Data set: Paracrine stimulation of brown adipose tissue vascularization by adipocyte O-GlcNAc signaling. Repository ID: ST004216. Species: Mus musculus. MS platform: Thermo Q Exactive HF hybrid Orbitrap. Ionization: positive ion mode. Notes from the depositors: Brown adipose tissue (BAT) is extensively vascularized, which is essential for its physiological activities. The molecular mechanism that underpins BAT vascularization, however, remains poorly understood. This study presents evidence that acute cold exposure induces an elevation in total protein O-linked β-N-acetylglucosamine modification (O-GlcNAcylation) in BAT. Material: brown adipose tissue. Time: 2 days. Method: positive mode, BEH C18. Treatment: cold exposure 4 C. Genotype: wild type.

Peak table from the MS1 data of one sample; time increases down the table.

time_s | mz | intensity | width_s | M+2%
45 | 177.9926 | 5.8e5 | 6 | -
45 | 163.0183 | 4.9e5 | 7 | -
45 | 154.0380 | 4.1e5 | 7 | -
45 | 286.0969 | 4.1e5 | 4 | -
45 | 115.9558 | 3.3e5 | 7 | -
45 | 192.9797 | 3.0e6 | 6 | 29
45 | 159.0280 | 2.5e6 | 8 | -
45 | 161.0298 | 5.7e5 | 6 | -
45 | 120.0145 | 5.3e5 | 6 | -
45 | 95.5231 | 3.9e5 | 5 | -
45 | 145.9663 | 3.8e5 | 9 | -
45 | 200.0687 | 3.3e5 | 4 | -
45 | 196.9756 | 3.3e5 | 6 | -
46 | 175.0020 | 3.3e6 | 4 | 8
46 | 295.0662 | 6.3e5 | 8 | -
46 | 140.9619 | 4.0e5 | 9 | -
47 | 110.0089 | 4.1e5 | 9 | -
47 | 128.9510 | 2.0e6 | 3 | -
47 | 97.9689 | 9.6e5 | 9 | -
47 | 145.9547 | 3.7e5 | 8 | -
48 | 326.1082 | 3.1e6 | 4 | -
48 | 191.9719 | 1.9e6 | 3 | -
48 | 210.9599 | 1.1e6 | 9 | -
48 | 143.9592 | 9.0e5 | 9 | -
48 | 348.0902 | 7.5e5 | 3 | -
48 | 186.9813 | 4.7e5 | 9 | -
48 | 364.0643 | 4.5e5 | 4 | -
48 | 125.0391 | 4.3e5 | 8 | -
48 | 139.9635 | 3.9e5 | 9 | -
48 | 113.9639 | 2.2e6 | 8 | -
48 | 182.9854 | 1.5e6 | 9 | 82
48 | 96.9611 | 1.0e6 | 8 | -
48 | 142.9666 | 1.0e6 | 8 | -
48 | 290.0871 | 9.3e5 | 4 | -
48 | 308.0977 | 7.1e5 | 4 | -
48 | 116.9721 | 5.2e5 | 9 | -
48 | 98.9615 | 4.1e5 | 9 | -
48 | 158.9980 | 3.4e5 | 8 | -
49 | 173.9806 | 4.9e5 | 8 | -
50 | 274.0687 | 4.7e5 | 4 | -
50 | 128.9509 | 2.4e6 | 5 | -
50 | 159.9694 | 1.1e6 | 8 | -
50 | 310.1132 | 7.9e5 | 14 | -
50 | 178.0713 | 7.0e5 | 5 | -
50 | 190.9878 | 6.3e5 | 7 | -
51 | 126.9717 | 1.1e6 | 8 | -
51 | 170.9819 | 6.9e5 | 8 | -
51 | 163.9768 | 1.5e6 | 8 | -
51 | 114.9717 | 1.4e6 | 7 | -
51 | 84.9598 | 9.8e5 | 9 | -
51 | 149.9613 | 7.2e5 | 8 | -
51 | 158.9616 | 6.8e5 | 6 | -
51 | 131.9506 | 5.2e5 | 8 | -
52 | 255.0646 | 5.4e5 | 4 | -
52 | 248.1129 | 6.7e5 | 5 | -
52 | 277.1030 | 5.2e5 | 3 | -
53 | 157.0109 | 3.7e6 | 2 | -
53 | 233.9458 | 1.3e6 | 4 | -
53 | 193.9303 | 9.7e5 | 8 | -
53 | 224.9485 | 9.3e5 | 3 | -
53 | 238.9276 | 4.2e5 | 8 | -
53 | 335.0737 | 4.2e5 | 4 | -
53 | 229.9747 | 3.8e5 | 3 | -
53 | 136.9313 | 3.7e5 | 9 | -
53 | 201.9327 | 3.4e5 | 8 | -
53 | 321.9616 | 1.1e6 | 3 | -
53 | 285.9171 | 7.8e5 | 5 | -
53 | 241.9274 | 6.5e5 | 9 | -
53 | 198.0433 | 6.0e5 | 4 | -
53 | 286.9248 | 5.1e5 | 5 | -
53 | 172.9848 | 3.5e5 | 3 | -
54 | 368.0410 | 3.4e6 | 5 | -
54 | 383.8940 | 8.0e5 | 5 | -
54 | 481.8714 | 5.7e5 | 5 | -
54 | 535.0834 | 4.9e5 | 4 | -
54 | 106.0500 | 4.2e5 | 4 | -
54 | 71.0129 | 4.1e5 | 4 | -
55 | 89.0234 | 2.8e6 | 4 | -
55 | 298.9927 | 1.3e6 | 5 | 6
55 | 233.0058 | 1.1e6 | 4 | -
55 | 338.0304 | 1.1e6 | 5 | -
55 | 359.0138 | 1.1e6 | 4 | -
55 | 135.0290 | 1.0e6 | 3 | -
55 | 303.0475 | 7.2e5 | 5 | -
55 | 116.9949 | 6.2e5 | 5 | -
55 | 416.8730 | 3.8e5 | 6 | -
55 | 341.0032 | 3.8e5 | 5 | -
55 | 521.0675 | 3.7e6 | 4 | 5
55 | 237.0160 | 2.3e6 | 5 | -
55 | 140.9948 | 7.6e5 | 5 | -
55 | 99.9884 | 4.4e5 | 5 | -
55 | 255.0265 | 4.0e5 | 4 | -
56 | 192.0869 | 3.3e6 | 5 | -
56 | 283.0189 | 2.6e6 | 6 | -
56 | 219.0055 | 2.4e6 | 5 | -
56 | 503.0569 | 1.2e6 | 4 | -
56 | 120.9663 | 9.6e5 | 8 | -
56 | 378.1159 | 8.5e5 | 4 | -
56 | 145.0497 | 7.5e5 | 7 | -
56 | 348.8571 | 6.0e5 | 7 | -
56 | 533.0678 | 5.6e5 | 4 | -
56 | 641.7805 | 4.5e5 | 5 | -
56 | 430.8619 | 4.2e5 | 4 | -
56 | 543.8043 | 4.0e5 | 5 | -
56 | 191.0318 | 3.7e5 | 6 | -
56 | 273.0370 | 1.8e6 | 5 | -
56 | 445.8265 | 1.6e6 | 6 | -
56 | 509.9030 | 7.3e5 | 7 | -
56 | 118.0500 | 5.9e5 | 4 | -
56 | 410.0880 | 4.8e5 | 7 | -
56 | 204.0869 | 4.3e5 | 5 | -
57 | 247.0578 | 2.1e6 | 4 | -
57 | 383.0849 | 1.5e6 | 7 | -
57 | 397.0755 | 8.9e5 | 8 | -
57 | 173.0212 | 6.6e5 | 4 | -
57 | 347.8493 | 5.5e5 | 6 | -
57 | 281.8987 | 4.2e5 | 7 | -
57 | 267.8831 | 3.8e5 | 6 | -
57 | 291.9068 | 3.3e5 | 8 | -
57 | 215.9118 | 6.4e5 | 5 | -
58 | 229.9274 | 8.7e5 | 5 | -
58 | 215.9482 | 3.3e5 | 8 | -
58 | 169.0358 | 4.1e6 | 5 | -
58 | 189.0872 | 4.4e5 | 5 | -
59 | 163.9768 | 1.1e6 | 4 | -
59 | 97.0286 | 7.1e5 | 7 | -
59 | 112.9999 | 5.3e6 | 2 | 1
59 | 284.0529 | 7.1e5 | 6 | -
59 | 339.9041 | 6.4e5 | 4 | -
59 | 242.9352 | 5.5e5 | 3 | -
59 | 302.0634 | 5.5e5 | 5 | -
60 | 324.0590 | 1.7e6 | 4 | -
60 | 189.9561 | 8.1e5 | 5 | -
60 | 190.9639 | 7.3e5 | 4 | -
60 | 207.9666 | 5.5e5 | 4 | -
60 | 124.0394 | 3.8e5 | 6 | -
60 | 226.9629 | 3.6e5 | 4 | -
60 | 277.9719 | 3.3e5 | 5 | -
61 | 331.9589 | 6.4e5 | 4 | -
61 | 174.9916 | 6.3e5 | 6 | -
61 | 233.9822 | 1.5e6 | 3 | -
61 | 205.9874 | 4.0e5 | 3 | -
62 | 308.0909 | 9.9e5 | 5 | -
62 | 180.9351 | 3.7e5 | 4 | -
62 | 259.0938 | 9.3e5 | 6 | -
62 | 155.0105 | 5.9e5 | 5 | -
62 | 273.0842 | 4.8e5 | 5 | -
62 | 286.0967 | 4.6e5 | 4 | -
62 | 257.2476 | 4.5e5 | 98 | -
63 | 159.0279 | 4.1e5 | 6 | -
63 | 148.0428 | 4.2e6 | 2 | 5
63 | 124.0588 | 4.0e6 | 3 | -
63 | 332.5617 | 4.5e5 | 7 | -
64 | 166.0534 | 2.3e6 | 4 | 5
65 | 182.1039 | 4.8e5 | 7 | -
66 | 118.0864 | 5.0e6 | 27 | -
66 | 131.0341 | 1.4e6 | 4 | -
66 | 85.0285 | 6.4e5 | 5 | -
68 | 172.9567 | 6.0e5 | 10 | -
69 | 131.9300 | 8.6e5 | 12 | -
69 | 154.0379 | 5.6e5 | 5 | -
69 | 224.1283 | 5.2e5 | 19 | -
70 | 262.1286 | 2.0e6 | 5 | -
74 | 128.9509 | 2.5e6 | 10 | -
74 | 130.0500 | 2.5e6 | 2 | -
74 | 290.1346 | 1.2e6 | 5 | -
74 | 127.0157 | 4.6e5 | 6 | -
74 | 224.9486 | 3.5e5 | 12 | -
74 | 87.0442 | 2.1e6 | 9 | -
74 | 132.1021 | 1.7e6 | 2 | -
75 | 203.9718 | 3.7e5 | 6 | -
75 | 193.9303 | 3.6e5 | 18 | -
76 | 86.0965 | 3.2e6 | 2 | -
76 | 158.9616 | 8.8e5 | 18 | -
76 | 84.0445 | 8.3e5 | 5 | -
76 | 152.0320 | 7.3e5 | 4 | -
76 | 260.9931 | 6.9e5 | 4 | -
76 | 259.0925 | 5.7e5 | 3 | -
76 | 366.0965 | 4.5e5 | 3 | -
76 | 229.9748 | 4.1e5 | 5 | -
76 | 136.0759 | 4.5e6 | 6 | -
76 | 113.0347 | 3.3e6 | 7 | -
76 | 325.0431 | 3.3e6 | 10 | 2
76 | 113.9639 | 1.6e6 | 16 | -
76 | 123.0443 | 1.5e6 | 6 | -
76 | 182.9854 | 1.2e6 | 19 | -
76 | 245.0769 | 1.1e6 | 6 | -
76 | 96.9611 | 1.0e6 | 78 | -
76 | 142.9666 | 9.4e5 | 25 | -
76 | 119.0493 | 7.4e5 | 6 | 7
76 | 147.0443 | 7.2e5 | 7 | -
76 | 208.0640 | 5.1e5 | 12 | -
76 | 91.0544 | 3.4e5 | 8 | -
77 | 141.9588 | 4.5e6 | 9 | -
77 | 114.9717 | 1.4e6 | 51 | -
77 | 163.9769 | 1.1e6 | 21 | -
77 | 159.9694 | 1.0e6 | 24 | -
77 | 126.9717 | 9.4e5 | 19 | -
77 | 97.0286 | 4.7e5 | 11 | -
77 | 161.9698 | 3.7e5 | 28 | -
77 | 162.0763 | 3.4e5 | 5 | -
79 | 125.9865 | 5.2e5 | 25 | -
79 | 186.9812 | 4.4e5 | 161 | -
80 | 123.0555 | 3.3e6 | 5 | -
80 | 190.0713 | 4.3e6 | 5 | -
80 | 212.0532 | 7.5e5 | 5 | -
80 | 172.0607 | 6.7e5 | 5 | -
80 | 148.0607 | 3.6e5 | 6 | -
81 | 321.1657 | 1.1e6 | 4 | -
81 | 101.0235 | 5.7e5 | 5 | -
82 | 348.0704 | 3.5e6 | 6 | 1
82 | 248.1494 | 1.3e6 | 15 | -
82 | 157.0134 | 9.4e5 | 5 | -
82 | 193.0684 | 8.7e5 | 6 | -
82 | 201.9562 | 5.8e5 | 6 | -
82 | 277.9720 | 5.0e5 | 6 | -
82 | 324.1290 | 4.5e5 | 5 | -
82 | 291.9513 | 3.8e6 | 7 | 2
82 | 364.0653 | 3.2e6 | 12 | -
82 | 129.0185 | 3.2e6 | 3 | -
82 | 215.0165 | 3.0e6 | 5 | -
82 | 139.0028 | 2.5e6 | 4 | -
82 | 175.0240 | 2.0e6 | 5 | -
82 | 147.0290 | 1.8e6 | 5 | -
82 | 210.0611 | 1.7e6 | 4 | -
82 | 278.5726 | 1.7e6 | 4 | -
82 | 437.9731 | 1.1e6 | 4 | -
82 | 111.0079 | 1.1e6 | 4 | -
82 | 193.0347 | 8.6e5 | 4 | -
82 | 219.9667 | 7.3e5 | 6 | -
82 | 287.9802 | 4.9e5 | 5 | -
85 | 127.0368 | 4.2e5 | 13 | -
86 | 143.9592 | 8.1e5 | 31 | -
87 | 281.2475 | 6.7e5 | 126 | -
87 | 429.5526 | 5.8e5 | 4 | -
87 | 326.0567 | 3.8e5 | 4 | -
87 | 201.0526 | 2.5e6 | 6 | -
87 | 76.7695 | 1.3e6 | 4 | -
87 | 76.7702 | 8.3e5 | 4 | -
87 | 311.5440 | 7.9e5 | 4 | -
87 | 283.2631 | 3.8e5 | 118 | -
88 | 333.5389 | 9.3e5 | 4 | -
89 | 73.0649 | 1.2e6 | 5 | -
89 | 332.1468 | 8.4e5 | 7 | -
89 | 233.9823 | 3.5e5 | 4 | -
90 | 201.0526 | 2.2e6 | 3 | -
90 | 242.9826 | 1.7e6 | 5 | -
90 | 87.0442 | 9.4e5 | 5 | -
90 | 90.1188 | 3.4e5 | 18 | -
91 | 263.1603 | 3.6e5 | 6 | -
92 | 204.9797 | 8.4e5 | 13 | 33
92 | 132.0662 | 8.0e5 | 6 | -
92 | 90.0551 | 5.7e5 | 6 | -
93 | 123.0555 | 1.8e6 | 12 | -
93 | 87.0442 | 1.3e6 | 3 | -
93 | 73.0649 | 1.2e6 | 2 | -
93 | 163.9768 | 9.1e5 | 5 | -
93 | 203.9718 | 7.1e5 | 13 | -
93 | 246.0281 | 3.4e5 | 5 | -
94 | 132.0991 | 1.2e6 | 3 | -
94 | 233.1134 | 1.0e6 | 5 | -
94 | 97.0285 | 5.5e5 | 11 | -
94 | 73.0649 | 1.3e6 | 5 | -
94 | 132.1107 | 6.0e5 | 3 | -
94 | 132.0924 | 5.2e5 | 2 | -
94 | 233.0671 | 4.1e5 | 10 | -
94 | 549.5351 | 3.6e5 | 8 | -
95 | 697.1016 | 3.9e6 | 8 | 5
95 | 480.1497 | 1.1e6 | 10 | -
95 | 350.0518 | 8.6e5 | 10 | -
95 | 87.2622 | 4.7e5 | 11 | -
95 | 87.2631 | 3.3e5 | 11 | -
95 | 368.0278 | 3.7e5 | 9 | -
96 | 223.5231 | 4.6e5 | 10 | -
96 | 433.9924 | 3.3e5 | 13 | -
97 | 375.5102 | 1.4e6 | 9 | -
97 | 349.0419 | 4.8e5 | 7 | -
98 | 447.9717 | 9.6e5 | 12 | -
99 | 132.1052 | 9.3e5 | 8 | -
99 | 149.9612 | 7.9e5 | 31 | -
99 | 132.0980 | 3.8e5 | 6 | -
100 | 132.1060 | 5.4e5 | 6 | -
101 | 149.9612 | 7.9e5 | 2 | -
102 | 126.9717 | 9.2e5 | 69 | -
102 | 176.0378 | 4.9e5 | 7 | -
104 | 89.1154 | 5.0e6 | 6 | -
104 | 141.9588 | 4.9e6 | 25 | -
104 | 265.0853 | 1.2e6 | 5 | 4
104 | 136.1243 | 1.1e6 | 3 | -
104 | 134.1063 | 6.0e5 | 3 | -
104 | 153.0661 | 3.3e5 | 15 | -
105 | 283.0417 | 3.4e5 | 5 | -
105 | 268.1041 | 5.4e5 | 8 | -
106 | 123.0555 | 1.5e6 | 17 | -
108 | 118.0864 | 2.8e6 | 16 | -
108 | 218.1389 | 6.5e5 | 11 | -
108 | 128.9510 | 2.5e6 | 21 | -
109 | 129.0548 | 4.7e5 | 9 | -
110 | 107.0524 | 8.8e5 | 6 | 4
112 | 182.9854 | 1.3e6 | 67 | -
112 | 232.9803 | 8.1e5 | 11 | -
112 | 113.9639 | 1.9e6 | 15 | -
112 | 143.9592 | 1.0e6 | 17 | -
112 | 223.9800 | 9.4e5 | 11 | 4
112 | 107.0524 | 8.8e5 | 5 | 4
112 | 194.9410 | 7.6e5 | 11 | -
112 | 209.9644 | 3.9e5 | 10 | -
112 | 116.0528 | 3.7e5 | 11 | -
113 | 208.9566 | 4.2e5 | 11 | -
114 | 138.0430 | 6.4e5 | 11 | -
114 | 291.0700 | 4.0e5 | 13 | -
115 | 163.9768 | 2.1e6 | 19 | -
115 | 537.1699 | 1.1e6 | 6 | -
115 | 283.0417 | 3.6e5 | 6 | -
116 | 142.9666 | 9.3e5 | 71 | -
117 | 158.9616 | 9.6e5 | 34 | -
117 | 190.9878 | 8.9e5 | 16 | -
117 | 116.9721 | 7.8e5 | 24 | -
117 | 186.9565 | 5.1e5 | 46 | -
118 | 128.9509 | 2.8e6 | 6 | -
119 | 113.9639 | 1.9e6 | 7 | -
119 | 84.9598 | 1.4e6 | 26 | -
119 | 161.9698 | 6.1e5 | 16 | -
119 | 257.0697 | 6.1e5 | 6 | -
119 | 264.1442 | 3.8e5 | 27 | -
120 | 141.9589 | 4.7e6 | 4 | -
121 | 84.9598 | 1.3e6 | 4 | -
122 | 158.9616 | 9.2e5 | 15 | -
124 | 102.9704 | 3.4e5 | 60 | -
125 | 118.0864 | 2.8e6 | 2 | -
125 | 111.0234 | 3.3e5 | 181 | -
126 | 159.9694 | 1.8e6 | 50 | -
126 | 143.9591 | 8.5e5 | 2 | -
128 | 118.0864 | 2.8e6 | 4 | -
128 | 143.9592 | 8.6e5 | 3 | -
128 | 177.9561 | 3.4e5 | 106 | -
131 | 128.9509 | 3.1e6 | 17 | -
131 | 118.0864 | 2.9e6 | 4 | -
131 | 348.0703 | 6.5e5 | 9 | -
131 | 239.1061 | 4.6e5 | 15 | -
132 | 190.9878 | 9.6e5 | 35 | -
133 | 141.9588 | 5.0e6 | 6 | -
133 | 170.9819 | 6.8e5 | 109 | -
133 | 114.9717 | 1.2e6 | 35 | -
133 | 143.9592 | 9.9e5 | 6 | -
136 | 102.1279 | 6.1e5 | 32 | -
137 | 118.0864 | 2.9e6 | 7 | -
137 | 128.9509 | 2.9e6 | 6 | -
137 | 173.9806 | 4.9e5 | 79 | -
139 | 262.1649 | 2.4e6 | 7 | -
139 | 297.1080 | 1.1e6 | 4 | -
139 | 194.1178 | 9.3e5 | 9 | -
139 | 217.1548 | 3.7e5 | 7 | -
140 | 113.9639 | 2.2e6 | 28 | -
140 | 98.9843 | 2.1e6 | 12 | -
140 | 123.0554 | 1.4e6 | 31 | -
140 | 143.9592 | 1.1e6 | 5 | -
140 | 184.9858 | 1.1e6 | 177 | -
140 | 161.0810 | 4.2e5 | 7 | -
141 | 149.9612 | 1.9e6 | 37 | -
141 | 194.0484 | 3.5e5 | 4 | -
142 | 118.0864 | 2.9e6 | 4 | -
142 | 144.0657 | 6.5e5 | 6 | -
142 | 128.9509 | 2.6e6 | 3 | -
142 | 84.9598 | 1.7e6 | 23 | -
142 | 143.9592 | 1.2e6 | 7 | -
144 | 257.0697 | 9.2e5 | 4 | -
144 | 246.5646 | 7.2e5 | 4 | -
144 | 204.0869 | 3.6e5 | 4 | -
145 | 285.0829 | 3.0e6 | 5 | -
145 | 153.0409 | 3.0e6 | 4 | -
145 | 118.0864 | 2.7e6 | 3 | -
149 | 113.9639 | 2.0e6 | 8 | -
149 | 127.0731 | 7.5e5 | 8 | -
150 | 141.9588 | 5.0e6 | 4 | -
151 | 171.0266 | 4.2e5 | 9 | -
151 | 167.9718 | 4.0e5 | 39 | -
152 | 149.9612 | 2.3e6 | 14 | -
152 | 84.9598 | 1.8e6 | 7 | -
152 | 230.1388 | 3.3e5 | 8 | -
152 | 120.0809 | 2.1e6 | 2 | -
152 | 143.9592 | 1.2e6 | 5 | -
153 | 128.1077 | 2.1e6 | 2 | -
153 | 314.0910 | 1.1e6 | 3 | -
153 | 140.9619 | 4.5e5 | 56 | -
154 | 73.0649 | 1.2e6 | 13 | -
155 | 131.0493 | 1.2e6 | 2 | -
156 | 73.0649 | 1.5e6 | 5 | -
156 | 167.0843 | 8.2e5 | 2 | -
156 | 125.9864 | 4.5e5 | 37 | -
156 | 127.1045 | 1.9e6 | 5 | -
156 | 240.1020 | 6.3e5 | 3 | -
156 | 91.0543 | 3.9e5 | 4 | -
157 | 175.1119 | 8.0e5 | 3 | -
157 | 111.0812 | 2.2e6 | 5 | -
157 | 287.0762 | 1.4e6 | 2 | -
158 | 127.1044 | 2.7e6 | 3 | 6
158 | 131.0493 | 2.4e6 | 2 | -
158 | 149.9612 | 2.2e6 | 3 | -
158 | 104.0577 | 7.5e5 | 5 | -
